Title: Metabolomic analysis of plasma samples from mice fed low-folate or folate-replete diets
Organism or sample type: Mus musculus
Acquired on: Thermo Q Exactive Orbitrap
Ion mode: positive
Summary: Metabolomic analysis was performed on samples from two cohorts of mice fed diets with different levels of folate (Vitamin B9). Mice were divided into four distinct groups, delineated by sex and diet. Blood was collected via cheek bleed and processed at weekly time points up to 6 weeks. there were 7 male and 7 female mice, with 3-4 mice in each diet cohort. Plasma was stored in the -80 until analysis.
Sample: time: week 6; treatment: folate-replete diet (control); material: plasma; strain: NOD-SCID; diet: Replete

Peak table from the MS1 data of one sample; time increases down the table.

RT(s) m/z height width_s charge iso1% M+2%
595 787.662 3.6e5 13 - - -
595 744.729 3.4e5 7 - - -
595 279.159 3.3e5 60 - - -
595 159.085 3.0e5 13 - - -
595 216.057 2.9e5 14 - - -
595 164.092 2.7e5 11 - - -
595 327.008 2.3e5 82 - - -
595 176.113 2.3e5 9 - - -
596 177.100 9.5e5 13 - - -
596 133.097 9.4e5 13 - - -
596 200.103 7.2e5 12 - - -
596 351.198 6.7e5 9 - - -
596 149.057 5.4e5 11 - - -
596 409.172 5.2e5 13 - - -
596 158.093 4.2e5 13 - - -
596 153.071 3.6e5 9 - - -
596 199.082 3.2e5 9 - - -
596 254.080 2.1e5 8 - - -
596 836.609 1.9e5 9 - - -
597 249.108 1.1e6 11 - - -
597 89.055 7.4e5 11 - - -
597 107.065 5.8e5 11 - - -
597 153.063 2.1e5 9 - - -
599 141.066 1.0e6 13 - - -
599 160.074 8.8e5 13 - - -
599 130.097 6.9e5 12 - - -
599 872.992 3.7e5 16 - - -
599 181.058 3.1e5 13 - - -
599 781.859 2.8e5 13 - - -
599 395.162 2.5e5 6 - - -
599 788.164 2.1e5 9 - - -
599 744.966 2.1e5 16 - - -
599 787.962 2.0e5 13 - - -
600 246.145 5.7e5 12 - - -
600 803.289 4.2e5 13 - - -
600 168.069 3.2e5 87 - - -
600 205.082 2.0e5 7 - - -
600 365.207 1.8e5 43 - - -
601 173.154 3.2e5 97 - - -
601 215.062 2.5e5 11 - - -
601 716.193 1.9e5 12 - - -
602 803.231 4.2e5 7 - - -
602 357.122 3.3e5 14 - - -
602 433.331 2.5e5 80 - - -
603 285.119 5.0e5 13 - - -
603 716.102 4.4e5 6 - - -
603 710.786 4.1e5 25 - - -
603 744.632 3.1e5 27 - - -
603 680.010 2.7e5 9 - - -
603 244.129 2.3e5 8 - - -
603 854.089 1.9e5 9 - - -
603 172.116 1.9e5 34 - - -
604 212.105 3.8e5 11 - - -
604 206.040 2.0e5 7 - - -
606 184.058 8.1e5 8 - - -
606 183.019 5.0e5 11 - - -
606 683.271 4.1e5 14 - - -
606 98.060 4.1e5 11 - - -
606 829.383 2.7e5 13 - - -
606 207.124 1.7e5 18 - - -
607 92.046 5.6e5 11 - - -
607 134.045 5.3e5 9 - - -
607 750.440 4.4e5 6 - - -
607 121.045 3.3e5 7 - - -
607 708.277 2.8e5 7 - - -
607 263.160 2.3e5 38 - - -
607 793.470 2.2e5 14 - - -
607 88.039 1.8e5 7 - - -
607 77.027 1.6e5 7 - - -
607 142.086 1.3e5 8 - - -
608 233.915 7.9e5 75 - - -
608 759.416 2.7e5 7 - - -
608 123.964 2.0e5 36 - - -
608 111.055 1.6e5 26 - - -
609 243.109 9.7e5 12 - - -
609 98.984 3.5e5 9 - - -
609 135.097 2.3e5 14 - - -
609 360.150 2.1e5 14 - - -
609 910.327 1.9e5 14 - - -
609 333.140 1.9e5 9 - - -
609 716.330 1.7e5 11 - - -
609 262.140 1.5e5 7 - - -
610 173.021 4.8e5 9 - - -
610 195.003 4.5e5 9 - - -
610 212.087 4.2e5 18 - - -
610 787.711 3.7e5 9 - - -
610 139.050 1.4e5 11 - - -
612 365.105 9.5e5 14 - - -
612 235.913 7.4e5 71 - - -
612 676.127 3.3e5 9 - - -
612 853.430 2.9e5 19 - - -
612 216.985 2.2e5 8 - - -
612 250.999 1.4e5 5 - - -
613 750.199 3.8e5 18 - - -
613 270.100 2.6e5 8 - - -
613 744.680 2.5e5 20 - - -
613 145.986 2.4e5 40 - - -
613 168.138 2.0e5 63 - - -
613 257.149 1.7e5 15 - - -
614 743.641 2.5e5 17 - - -
